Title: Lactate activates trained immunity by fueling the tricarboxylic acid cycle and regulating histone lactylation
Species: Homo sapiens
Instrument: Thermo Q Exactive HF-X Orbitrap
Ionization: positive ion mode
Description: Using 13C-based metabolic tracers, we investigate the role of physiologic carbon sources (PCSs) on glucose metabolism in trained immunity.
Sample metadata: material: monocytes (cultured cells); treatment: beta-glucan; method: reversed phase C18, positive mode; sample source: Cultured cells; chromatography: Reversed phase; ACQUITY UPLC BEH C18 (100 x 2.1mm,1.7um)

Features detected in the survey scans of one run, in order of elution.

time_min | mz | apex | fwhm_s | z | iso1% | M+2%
0.89 | 303.0053 | 4.5e4 | 11 | - | - | -
0.89 | 189.9807 | 4.3e4 | 15 | - | - | -
0.89 | 197.9375 | 4.3e4 | 15 | - | - | -
0.89 | 334.9666 | 3.9e4 | 11 | - | - | -
0.89 | 272.0999 | 3.3e4 | 10 | - | - | -
0.89 | 202.9877 | 3.3e4 | 20 | - | - | -
0.89 | 287.9324 | 3.0e4 | 12 | - | - | -
0.89 | 196.9298 | 2.9e4 | 13 | - | - | -
0.89 | 177.0871 | 2.6e4 | 7 | - | - | -
0.89 | 329.9632 | 2.6e4 | 10 | - | - | -
0.89 | 237.0054 | 2.4e4 | 6 | - | - | -
0.89 | 154.0861 | 2.2e4 | 10 | - | - | -
0.89 | 251.9564 | 2.1e4 | 21 | - | - | -
0.93 | 251.9927 | 2.7e5 | 16 | - | - | -
0.93 | 349.0722 | 1.5e5 | 10 | - | - | -
0.93 | 208.9742 | 5.8e4 | 15 | - | - | -
0.93 | 280.0236 | 3.8e4 | 10 | - | - | -
0.93 | 223.0393 | 3.6e4 | 10 | - | - | -
0.93 | 193.0288 | 2.7e4 | 20 | - | - | -
0.95 | 371.0572 | 2.6e5 | 10 | - | - | -
0.95 | 189.9923 | 9.5e4 | 13 | - | - | -
0.95 | 332.9666 | 6.8e4 | 11 | - | - | -
0.95 | 385.0729 | 6.4e4 | 7 | - | - | -
0.95 | 192.0325 | 5.4e4 | 19 | - | - | -
0.95 | 312.0744 | 4.2e4 | 9 | - | - | -
0.95 | 327.0217 | 3.3e4 | 15 | - | - | -
0.95 | 177.0245 | 3.2e4 | 13 | - | - | -
0.95 | 257.0133 | 3.2e4 | 8 | - | - | -
0.95 | 240.9832 | 3.0e4 | 8 | - | - | -
0.95 | 226.0380 | 2.8e4 | 8 | - | - | -
0.95 | 206.9949 | 2.3e4 | 10 | - | - | -
0.98 | 350.0512 | 3.3e5 | 6 | - | - | -
0.98 | 161.9610 | 3.1e5 | 12 | - | - | -
0.98 | 231.9866 | 2.4e5 | 13 | - | - | -
0.98 | 175.9767 | 1.6e5 | 13 | - | - | -
0.98 | 283.2628 | 1.5e5 | 147 | - | - | -
0.98 | 205.1206 | 1.2e5 | 6 | - | - | -
0.98 | 176.0554 | 1.2e5 | 8 | - | - | -
0.98 | 239.0199 | 1.2e5 | 8 | - | - | -
0.98 | 166.0863 | 1.1e5 | 6 | - | - | -
0.98 | 193.0020 | 1.1e5 | 15 | - | - | -
0.98 | 176.1282 | 1.0e5 | 5 | - | - | -
0.98 | 281.2471 | 1.0e5 | 150 | 1 | 24 | -
0.98 | 217.9873 | 9.8e4 | 12 | - | - | -
0.98 | 193.9873 | 9.8e4 | 16 | - | - | -
0.98 | 179.9716 | 9.1e4 | 13 | - | - | -
0.98 | 285.9932 | 9.0e4 | 10 | - | - | -
0.98 | 369.3512 | 9.0e4 | 470 | 1 | 38 | -
0.98 | 304.1499 | 8.6e4 | 6 | - | - | -
0.98 | 221.0590 | 8.5e4 | 5 | - | - | -
0.98 | 279.9876 | 8.5e4 | 15 | - | - | -
0.98 | 171.9817 | 7.9e4 | 10 | - | - | -
0.98 | 160.9895 | 7.2e4 | 13 | - | - | -
0.98 | 372.5444 | 7.0e4 | 5 | - | - | -
0.98 | 249.0453 | 6.9e4 | 13 | - | - | -
0.98 | 254.1245 | 5.2e4 | 10 | - | - | -
0.98 | 179.0131 | 5.1e4 | 15 | - | - | -
0.98 | 299.2940 | 4.9e4 | 183 | - | - | -
0.98 | 265.2523 | 4.8e4 | 131 | - | - | -
0.98 | 263.2367 | 4.7e4 | 170 | - | - | -
0.98 | 295.0600 | 4.7e4 | 10 | - | - | -
0.98 | 206.9876 | 4.5e4 | 12 | - | - | -
0.98 | 162.9688 | 4.0e4 | 12 | - | - | -
0.98 | 376.1167 | 4.0e4 | 10 | - | - | -
0.98 | 173.0122 | 3.9e4 | 8 | - | - | -
0.98 | 196.0968 | 3.9e4 | 16 | - | - | -
0.98 | 315.0186 | 3.4e4 | 10 | - | - | -
0.98 | 210.9747 | 3.4e4 | 15 | - | - | -
0.98 | 205.9711 | 3.3e4 | 10 | - | - | -
0.98 | 294.0141 | 3.1e4 | 10 | - | - | -
0.98 | 221.0506 | 2.9e4 | 11 | - | - | -
0.98 | 183.0653 | 2.8e4 | 153 | - | - | -
0.98 | 175.9954 | 2.1e4 | 12 | - | - | -
1.01 | 308.0906 | 2.9e5 | 7 | - | - | -
1.01 | 238.9856 | 2.9e5 | 12 | - | - | -
1.01 | 265.0228 | 2.9e5 | 10 | 1 | 9 | -
1.01 | 188.9845 | 2.3e5 | 12 | - | - | -
1.01 | 237.0280 | 2.2e5 | 13 | - | - | -
1.01 | 204.1173 | 2.2e5 | 6 | - | - | -
1.01 | 153.0361 | 2.1e5 | 12 | - | - | -
1.01 | 280.1387 | 2.0e5 | 7 | - | - | -
1.01 | 201.0072 | 1.7e5 | 13 | - | - | -
1.01 | 199.0463 | 1.7e5 | 8 | - | - | -
1.01 | 247.1399 | 1.6e5 | 7 | - | - | -
1.01 | 153.0357 | 1.6e5 | 7 | - | - | -
1.01 | 309.0488 | 1.4e5 | 12 | - | - | -
1.01 | 155.0282 | 1.2e5 | 13 | - | - | -
1.01 | 203.9249 | 9.8e4 | 6 | - | - | -
1.01 | 159.0139 | 9.7e4 | 15 | - | - | -
1.01 | 288.9415 | 8.5e4 | 8 | - | - | -
1.01 | 184.0605 | 8.5e4 | 7 | - | - | -
1.01 | 194.9596 | 8.4e4 | 15 | - | - | -
1.01 | 151.0581 | 8.3e4 | 7 | - | - | -
1.01 | 234.9825 | 8.0e4 | 13 | - | - | -
1.01 | 203.9923 | 7.7e4 | 13 | - | - | -
1.01 | 158.0449 | 7.6e4 | 10 | - | - | -
1.01 | 232.9944 | 7.5e4 | 10 | - | - | -
1.01 | 161.0025 | 7.3e4 | 16 | - | - | -
1.01 | 267.9886 | 7.1e4 | 8 | - | - | -
1.01 | 349.0373 | 7.0e4 | 5 | - | - | -
1.01 | 188.9685 | 6.8e4 | 13 | - | - | -
1.01 | 282.9954 | 6.2e4 | 8 | - | - | -
1.01 | 228.0980 | 5.4e4 | 8 | - | - | -
1.01 | 342.1304 | 4.2e4 | 10 | - | - | -
1.01 | 187.9879 | 4.1e4 | 6 | - | - | -
1.01 | 188.0918 | 4.0e4 | 16 | - | - | -
1.01 | 215.1026 | 3.4e4 | 27 | - | - | -
1.01 | 177.0339 | 2.8e4 | 10 | - | - | -
1.01 | 167.0816 | 2.8e4 | 13 | - | - | -
1.01 | 171.0764 | 2.8e4 | 20 | - | - | -
1.01 | 305.2472 | 2.7e4 | 23 | - | - | -
1.01 | 151.0184 | 2.7e4 | 10 | - | - | -
1.01 | 284.9911 | 2.2e4 | 6 | - | - | -
1.03 | 286.0964 | 3.0e5 | 8 | - | - | -
1.03 | 386.0149 | 2.3e5 | 10 | - | - | -
1.03 | 230.1518 | 2.3e5 | 12 | 1 | 12 | -
1.03 | 247.1286 | 1.6e5 | 8 | - | - | -
1.03 | 200.0918 | 1.5e5 | 8 | - | - | -
1.03 | 152.9120 | 1.5e5 | 10 | - | - | -
1.03 | 175.0017 | 1.3e5 | 7 | - | - | -
1.03 | 228.9190 | 1.1e5 | 10 | - | - | -
1.03 | 187.9853 | 1.0e5 | 18 | - | - | -
1.03 | 335.9770 | 8.2e4 | 10 | - | - | -
1.03 | 153.1686 | 7.6e4 | 13 | - | - | -
1.03 | 229.3887 | 5.5e4 | 10 | - | - | -
1.03 | 155.0812 | 4.3e4 | 20 | - | - | -
1.03 | 363.0240 | 3.0e4 | 10 | - | - | -
1.03 | 156.0654 | 2.5e4 | 40 | - | - | -
1.03 | 199.0082 | 2.4e4 | 13 | - | - | -
1.06 | 291.0818 | 3.0e5 | 8 | - | - | -
1.06 | 230.1133 | 2.6e5 | 12 | - | - | -
1.06 | 189.1234 | 1.2e5 | 15 | - | - | -
1.06 | 233.1130 | 9.3e4 | 15 | - | - | -
1.06 | 188.0554 | 8.0e4 | 10 | - | - | -
1.06 | 229.1630 | 6.7e4 | 17 | - | - | -
1.06 | 153.0743 | 6.2e4 | 13 | - | - | -
1.06 | 174.1181 | 6.2e4 | 8 | - | - | -
1.06 | 153.0481 | 5.8e4 | 13 | - | - | -
1.06 | 296.9911 | 5.8e4 | 12 | - | - | -
1.06 | 208.0637 | 5.4e4 | 13 | - | - | -
1.06 | 332.0743 | 3.2e4 | 6 | - | - | -
1.06 | 229.1751 | 3.2e4 | 20 | - | - | -
1.06 | 218.1135 | 3.2e4 | 6 | - | - | -
1.06 | 186.9928 | 2.5e4 | 20 | - | - | -
1.06 | 305.9442 | 2.3e4 | 8 | - | - | -
1.06 | 194.0803 | 1.8e4 | 26 | - | - | -
1.09 | 341.9887 | 1.4e5 | 10 | - | - | -
1.09 | 393.9601 | 9.3e4 | 10 | - | - | -
1.09 | 229.1650 | 6.4e4 | 11 | - | - | -
1.09 | 195.1228 | 5.8e4 | 29 | - | - | -
1.09 | 259.1034 | 5.7e4 | 7 | - | - | -
1.09 | 360.0008 | 5.7e4 | 8 | - | - | -
1.09 | 349.0729 | 4.8e4 | 11 | - | - | -
1.09 | 391.9445 | 4.4e4 | 7 | - | - | -
1.09 | 239.9574 | 3.9e4 | 10 | - | - | -
1.09 | 174.1124 | 3.8e4 | 23 | - | - | -
1.09 | 300.9874 | 2.7e4 | 8 | - | - | -
1.09 | 291.9508 | 2.5e4 | 26 | - | - | -
1.11 | 252.9651 | 1.5e5 | 8 | - | - | -
1.11 | 269.9678 | 1.3e5 | 7 | - | - | -
1.11 | 246.1445 | 1.1e5 | 18 | - | - | -
1.11 | 358.9927 | 1.0e5 | 7 | - | - | -
1.11 | 312.1105 | 9.5e4 | 10 | - | - | -
1.11 | 290.1341 | 7.5e4 | 10 | - | - | -
1.11 | 153.0285 | 7.4e4 | 5 | - | - | -
1.11 | 237.9779 | 5.1e4 | 8 | - | - | -
1.11 | 180.1020 | 4.4e4 | 10 | - | - | -
1.11 | 174.1601 | 4.3e4 | 12 | - | - | -
1.11 | 353.9885 | 4.1e4 | 7 | - | - | -
1.11 | 227.1027 | 3.9e4 | 18 | - | - | -
1.11 | 236.9929 | 3.9e4 | 8 | - | - | -
1.11 | 358.1255 | 3.6e4 | 8 | - | - | -
1.11 | 260.1237 | 3.4e4 | 12 | - | - | -
1.11 | 318.9980 | 3.4e4 | 13 | - | - | -
1.11 | 257.1128 | 3.2e4 | 13 | - | - | -
1.11 | 369.2126 | 2.5e4 | 10 | - | - | -
1.11 | 227.1389 | 2.4e4 | 15 | - | - | -
1.11 | 197.9011 | 1.8e4 | 15 | - | - | -
1.14 | 153.0435 | 3.2e5 | 8 | 1 | 6 | 93
1.14 | 282.1002 | 2.7e5 | 17 | 1 | 13 | -
1.14 | 230.1020 | 1.9e5 | 12 | 1 | 14 | -
1.14 | 184.9856 | 1.9e5 | 139 | - | - | -
1.14 | 229.1597 | 1.6e5 | 15 | - | - | -
1.14 | 182.9852 | 1.3e5 | 92 | - | - | -
1.14 | 229.9742 | 1.3e5 | 8 | - | - | -
1.14 | 170.9817 | 1.2e5 | 123 | - | - | -
1.14 | 260.9926 | 1.0e5 | 8 | - | - | -
1.14 | 186.0760 | 1.0e5 | 15 | - | - | -
1.14 | 314.1229 | 1.0e5 | 29 | - | - | -
1.14 | 276.1009 | 9.1e4 | 13 | - | - | -
1.14 | 271.2629 | 8.4e4 | 336 | 1 | 18 | -
1.14 | 186.9810 | 8.4e4 | 131 | - | - | -
1.14 | 193.5696 | 8.3e4 | 7 | - | - | -
1.14 | 264.0897 | 6.3e4 | 17 | - | - | -
1.14 | 273.1440 | 6.0e4 | 23 | - | - | -
1.14 | 277.0847 | 5.2e4 | 10 | - | - | -
1.14 | 205.0641 | 5.1e4 | 27 | - | - | -
1.14 | 289.0849 | 4.7e4 | 12 | - | - | -
1.14 | 216.9668 | 4.5e4 | 61 | - | - | -
1.14 | 263.0693 | 4.2e4 | 20 | - | - | -
1.14 | 244.0814 | 4.2e4 | 20 | - | - | -
1.14 | 386.1317 | 4.1e4 | 14 | - | - | -
1.14 | 231.9747 | 4.0e4 | 10 | - | - | -
1.14 | 246.9772 | 3.4e4 | 7 | - | - | -
1.14 | 182.9617 | 3.3e4 | 17 | - | - | -
1.14 | 210.9595 | 3.2e4 | 15 | - | - | -
1.14 | 344.1335 | 3.1e4 | 12 | - | - | -
1.14 | 249.1159 | 3.0e4 | 7 | - | - | -
1.14 | 268.0847 | 2.7e4 | 13 | - | - | -
1.14 | 294.1001 | 2.5e4 | 8 | - | - | -
1.14 | 278.1231 | 2.2e4 | 32 | - | - | -
1.14 | 296.1123 | 2.1e4 | 12 | - | - | -
1.14 | 229.1190 | 2.1e4 | 25 | - | - | -
1.14 | 213.0868 | 2.1e4 | 13 | - | - | -
1.14 | 267.0720 | 2.1e4 | 7 | - | - | -
1.14 | 337.0790 | 1.8e4 | 19 | - | - | -
1.14 | 175.0536 | 1.7e4 | 13 | - | - | -
1.17 | 245.0765 | 2.9e5 | 10 | 1 | 13 | -
1.17 | 242.9822 | 2.8e5 | 8 | - | - | -
1.17 | 203.9716 | 1.1e5 | 29 | - | - | -
1.17 | 193.9301 | 9.9e4 | 24 | - | - | -
1.17 | 224.9484 | 8.4e4 | 27 | - | - | -
1.17 | 206.0481 | 7.4e4 | 20 | - | - | -
1.17 | 343.9932 | 6.0e4 | 10 | - | - | -
1.17 | 219.9665 | 5.1e4 | 14 | - | - | -
1.17 | 275.5669 | 4.9e4 | 10 | - | - | -
1.17 | 298.5696 | 4.8e4 | 12 | - | - | -
1.17 | 334.0423 | 4.0e4 | 13 | - | - | -
1.17 | 267.0585 | 3.1e4 | 7 | - | - | -
1.17 | 211.9640 | 3.1e4 | 7 | - | - | -
1.17 | 215.9481 | 3.1e4 | 17 | - | - | -
1.17 | 284.2661 | 2.9e4 | 134 | - | - | -
1.17 | 221.0920 | 2.8e4 | 18 | - | - | -
1.17 | 309.0783 | 2.5e4 | 8 | - | - | -
1.17 | 269.0791 | 2.4e4 | 22 | - | - | -
1.17 | 228.9669 | 2.4e4 | 7 | - | - | -
1.17 | 200.1281 | 2.2e4 | 31 | - | - | -
1.17 | 198.9089 | 2.1e4 | 20 | - | - | -
1.17 | 195.9304 | 2.1e4 | 12 | - | - | -
1.17 | 242.5618 | 1.9e4 | 10 | - | - | -
1.17 | 255.9428 | 1.8e4 | 24 | - | - | -
1.20 | 311.5435 | 5.1e4 | 13 | - | - | -
1.20 | 333.5384 | 4.2e4 | 9 | - | - | -
1.20 | 326.0564 | 3.6e4 | 7 | - | - | -
1.20 | 269.5668 | 2.4e4 | 7 | - | - | -
1.22 | 385.1283 | 2.8e5 | 12 | - | - | -
1.22 | 213.1233 | 2.1e5 | 30 | 1 | 11 | -
1.22 | 194.0661 | 4.9e4 | 9 | - | - | -
1.22 | 229.9270 | 4.6e4 | 25 | - | - | -
1.22 | 183.0784 | 4.0e4 | 12 | - | - | -
1.22 | 238.9275 | 3.6e4 | 40 | - | - | -
1.22 | 184.5548 | 2.9e4 | 9 | - | - | -
1.22 | 171.0632 | 2.7e4 | 9 | - | - | -
1.25 | 261.1442 | 2.5e5 | 15 | 1 | 11 | -
1.25 | 248.0316 | 1.6e5 | 19 | - | - | -
1.25 | 198.0874 | 6.9e4 | 19 | - | - | -
1.25 | 158.0029 | 5.0e4 | 68 | - | - | -
1.25 | 201.9325 | 5.0e4 | 25 | - | - | -
1.28 | 269.1604 | 4.0e4 | 17 | - | - | -
1.28 | 314.0906 | 2.8e4 | 13 | - | - | -
1.28 | 221.0954 | 1.8e4 | 11 | - | - | -
1.28 | 218.9585 | 1.7e4 | 13 | - | - | -
1.31 | 235.9611 | 1.7e4 | 25 | - | - | -
1.34 | 158.9614 | 2.7e5 | 20 | - | - | -
1.34 | 221.9821 | 1.2e5 | 21 | - | - | -
1.34 | 182.0291 | 4.9e4 | 110 | - | - | -
1.34 | 211.9406 | 4.5e4 | 43 | - | - | -
1.34 | 206.9798 | 2.5e4 | 20 | - | - | -
1.34 | 198.0068 | 2.3e4 | 26 | - | - | -
1.34 | 247.9378 | 2.2e4 | 42 | - | - | -
1.34 | 208.0028 | 2.0e4 | 32 | - | - | -
1.37 | 233.9220 | 4.9e4 | 68 | - | - | -
1.39 | 260.1602 | 9.0e4 | 25 | 1 | 14 | -
1.39 | 191.0001 | 3.1e4 | 14 | - | - | -
1.41 | 176.0376 | 5.7e4 | 24 | - | - | -
1.46 | 236.0585 | 1.2e5 | 11 | 1 | 9 | -
1.46 | 257.2472 | 1.0e5 | 99 | - | - | -
1.46 | 204.9794 | 9.3e4 | 18 | - | - | -
1.46 | 168.0135 | 2.8e4 | 66 | - | - | -
1.46 | 154.0855 | 1.8e4 | 32 | - | - | -
1.48 | 233.1493 | 8.5e4 | 28 | 1 | 11 | -
1.48 | 373.1038 | 4.4e4 | 11 | 2 | 29 | -
1.48 | 247.9975 | 4.4e4 | 19 | - | - | -
1.48 | 244.9977 | 3.0e4 | 21 | - | - | -
1.48 | 249.0054 | 2.0e4 | 11 | - | - | -
1.48 | 229.1755 | 2.0e4 | 21 | - | - | -
1.48 | 229.1316 | 1.6e4 | 16 | - | - | -
1.51 | 174.0761 | 5.2e4 | 16 | - | - | -
1.51 | 283.0413 | 4.7e4 | 24 | - | - | -
1.53 | 288.2025 | 5.4e4 | 9 | - | - | -
1.53 | 260.1966 | 3.0e4 | 42 | - | - | -
1.56 | 344.1099 | 4.9e4 | 19 | 1 | 15 | -
1.56 | 237.0868 | 3.5e4 | 19 | - | - | -
1.56 | 263.0448 | 3.4e4 | 19 | - | - | -
1.56 | 207.0797 | 1.9e4 | 13 | - | - | -
1.59 | 202.0710 | 5.8e4 | 13 | - | - | -
1.61 | 176.0917 | 6.5e4 | 25 | - | - | -
1.62 | 220.0814 | 2.6e4 | 10 | - | - | -
1.62 | 156.9661 | 2.1e4 | 65 | - | - | -
1.64 | 158.9614 | 3.2e5 | 51 | 1 | 4 | -
1.66 | 176.9719 | 5.0e4 | 62 | - | - | -
1.66 | 195.1229 | 4.6e4 | 30 | - | - | -
1.67 | 239.1024 | 2.5e4 | 13 | - | - | -
1.69 | 348.0698 | 1.7e5 | 12 | - | - | -
1.69 | 200.9724 | 5.5e4 | 87 | - | - | -
1.72 | 232.0262 | 1.7e4 | 17 | - | - | -
1.73 | 374.1204 | 4.1e4 | 26 | 1 | 13 | -
1.75 | 291.1909 | 2.6e4 | 11 | - | - | -
1.79 | 159.9692 | 4.8e4 | 96 | - | - | -
1.79 | 229.1490 | 2.4e4 | 15 | - | - | -
1.79 | 164.0739 | 2.0e4 | 13 | - | - | -
1.81 | 186.9563 | 1.0e5 | 71 | - | - | -
1.81 | 285.2784 | 5.4e4 | 99 | 1 | 21 | -
1.81 | 366.1323 | 3.7e4 | 11 | - | - | -
1.81 | 161.0444 | 3.6e4 | 37 | - | - | -
1.81 | 252.0974 | 2.1e4 | 10 | - | - | -
1.84 | 153.0658 | 1.2e5 | 44 | 1 | 8 | -
1.86 | 276.1437 | 6.7e4 | 32 | - | - | -
1.86 | 195.1228 | 4.6e4 | 36 | - | - | -
1.86 | 232.9797 | 1.6e4 | 13 | - | - | -
1.88 | 382.1463 | 3.2e5 | 25 | 1 | 15 | 2
1.88 | 294.1543 | 1.7e5 | 29 | 1 | 13 | -
1.88 | 270.0857 | 1.6e5 | 12 | 1 | 7 | 9
1.88 | 291.0695 | 8.4e4 | 33 | - | - | -
1.88 | 314.1453 | 7.0e4 | 14 | 1 | 14 | -
1.88 | 369.0122 | 6.6e4 | 12 | - | - | -
1.88 | 268.7876 | 3.3e4 | 12 | - | - | -
1.88 | 321.9989 | 2.9e4 | 12 | - | - | -
1.88 | 262.9860 | 2.5e4 | 12 | - | - | -
1.88 | 285.0955 | 2.2e4 | 11 | - | - | -
1.88 | 257.0695 | 2.1e4 | 11 | - | - | -
1.88 | 223.9798 | 2.1e4 | 12 | - | - | -
1.88 | 269.3857 | 2.0e4 | 14 | - | - | -
1.88 | 258.2506 | 1.9e4 | 73 | - | - | -
1.88 | 371.0125 | 1.9e4 | 12 | - | - | -
1.88 | 358.0200 | 1.9e4 | 11 | - | - | -
1.88 | 340.1608 | 1.7e4 | 14 | - | - | -
1.88 | 177.1022 | 1.6e4 | 16 | - | - | -
1.88 | 215.0409 | 1.6e4 | 15 | - | - | -
1.90 | 386.0149 | 9.7e4 | 12 | 1 | 14 | -
1.90 | 160.0757 | 6.8e4 | 13 | - | - | -
1.90 | 368.0043 | 3.2e4 | 12 | - | - | -
1.90 | 398.0351 | 1.6e4 | 11 | - | - | -
1.93 | 269.0808 | 7.5e4 | 12 | - | - | -
1.93 | 269.0782 | 3.5e4 | 36 | - | - | -
1.99 | 173.9776 | 4.9e4 | 109 | - | - | -
2.01 | 203.0815 | 1.7e4 | 24 | - | - | -
2.03 | 256.0966 | 1.7e4 | 14 | - | - | -
2.05 | 297.1731 | 5.0e4 | 28 | 1 | 14 | -
2.05 | 221.0920 | 2.6e4 | 23 | - | - | -
2.05 | 218.9950 | 1.8e4 | 26 | - | - | -
2.06 | 269.1125 | 4.9e4 | 9 | 1 | 15 | -
2.06 | 171.0765 | 3.2e4 | 18 | - | - | -
2.07 | 245.9819 | 2.6e5 | 27 | - | - | -
2.07 | 173.9611 | 4.3e4 | 27 | - | - | -
2.07 | 297.9532 | 3.2e4 | 11 | - | - | -
2.07 | 217.0287 | 3.1e4 | 13 | - | - | -
2.07 | 172.9920 | 2.5e4 | 68 | - | - | -
2.07 | 263.9925 | 1.9e4 | 26 | - | - | -
2.09 | 202.9638 | 4.3e4 | 28 | - | - | -
2.09 | 346.0341 | 3.1e4 | 8 | - | - | -
2.09 | 228.9795 | 2.2e4 | 26 | - | - | -
2.09 | 267.0007 | 2.1e4 | 12 | - | - | -
2.09 | 265.0003 | 1.6e4 | 15 | - | - | -
2.10 | 246.9897 | 8.9e4 | 26 | 1 | 8 | 25
2.10 | 169.0472 | 8.1e4 | 11 | - | - | -
2.10 | 232.0027 | 3.8e4 | 16 | - | - | -
2.10 | 243.9865 | 1.9e4 | 25 | - | - | -
2.10 | 290.0079 | 1.8e4 | 12 | - | - | -
2.10 | 200.9845 | 1.8e4 | 26 | - | - | -
2.10 | 213.9226 | 1.8e4 | 66 | - | - | -
2.11 | 217.9872 | 5.0e4 | 14 | - | - | -
2.11 | 163.9403 | 3.1e4 | 68 | - | - | -
2.11 | 246.9855 | 2.0e4 | 12 | - | - | -
2.13 | 201.0395 | 2.2e4 | 10 | - | - | -
2.13 | 361.1059 | 2.0e4 | 12 | - | - | -
2.16 | 203.1391 | 7.8e4 | 14 | 1 | 10 | -
2.18 | 177.9560 | 3.4e4 | 132 | - | - | -
2.18 | 227.9383 | 3.2e4 | 106 | - | - | -
2.20 | 190.9876 | 2.6e5 | 85 | - | - | -
2.20 | 253.1181 | 1.1e5 | 9 | 1 | 15 | -
2.20 | 225.1315 | 3.7e4 | 364 | - | - | -
2.20 | 293.0912 | 3.3e4 | 7 | - | - | -
2.20 | 239.1026 | 3.1e4 | 9 | - | - | -
2.20 | 322.0657 | 3.1e4 | 12 | - | - | -
2.20 | 162.0761 | 2.7e4 | 22 | - | - | -
2.20 | 257.1130 | 2.0e4 | 15 | - | - | -
2.22 | 267.1627 | 2.3e5 | 24 | 1 | 11 | -
2.22 | 399.0007 | 1.2e5 | 11 | - | - | -
2.22 | 261.1443 | 7.6e4 | 7 | 1 | 13 | -
2.22 | 249.1522 | 7.3e4 | 24 | 1 | 12 | -
2.22 | 371.0058 | 3.9e4 | 10 | - | - | -
2.22 | 354.0030 | 3.9e4 | 10 | - | - | -
2.22 | 385.0214 | 3.7e4 | 11 | - | - | -
2.22 | 372.0138 | 2.6e4 | 11 | - | - | -
2.22 | 268.1037 | 2.1e4 | 7 | - | - | -
2.22 | 356.0413 | 1.6e4 | 11 | - | - | -
2.26 | 169.0972 | 6.6e4 | 9 | - | - | -
2.26 | 265.0816 | 4.2e4 | 8 | - | - | -
2.26 | 247.1109 | 3.5e4 | 9 | - | - | -
